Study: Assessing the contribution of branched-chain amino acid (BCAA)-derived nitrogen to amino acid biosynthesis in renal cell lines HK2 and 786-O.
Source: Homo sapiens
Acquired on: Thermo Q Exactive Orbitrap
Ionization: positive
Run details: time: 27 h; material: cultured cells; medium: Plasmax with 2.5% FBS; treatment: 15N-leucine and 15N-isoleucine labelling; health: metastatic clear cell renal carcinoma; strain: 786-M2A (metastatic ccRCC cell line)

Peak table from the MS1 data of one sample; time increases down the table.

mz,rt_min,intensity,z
207.158,10.49,2.0e5,-
290.079,10.49,2.0e5,-
304.161,10.49,1.2e5,-
637.154,10.51,1.2e6,-
616.171,10.51,1.0e6,1
101.059,10.51,9.3e5,-
291.064,10.51,5.1e5,-
366.143,10.51,3.4e5,-
387.063,10.51,1.3e5,-
77.271,10.51,1.2e5,-
162.021,10.53,6.5e5,-
76.020,10.53,5.7e5,-
659.136,10.53,5.0e5,-
76.019,10.53,4.1e5,-
230.185,10.53,2.5e5,-
212.052,10.53,2.5e5,-
90.055,10.55,9.6e5,-
638.153,10.55,8.5e5,1
308.149,10.55,4.9e5,-
234.055,10.55,3.6e5,-
389.176,10.55,3.2e5,-
268.059,10.55,1.7e5,-
148.051,10.57,9.4e5,-
130.044,10.57,9.4e5,-
172.079,10.57,7.7e5,-
148.008,10.57,5.6e5,-
190.070,10.57,5.3e5,-
130.034,10.57,4.7e5,-
332.076,10.57,3.1e5,-
130.040,10.57,3.0e5,-
91.988,10.57,1.0e5,-
227.033,10.59,5.6e5,-
332.067,10.62,8.8e5,-
308.144,10.62,4.1e5,-
476.056,10.62,1.7e5,-
256.165,10.62,1.3e5,-
172.060,10.64,6.8e5,-
85.028,10.64,5.6e5,-
252.107,10.64,4.1e5,-
438.377,10.64,3.4e5,-
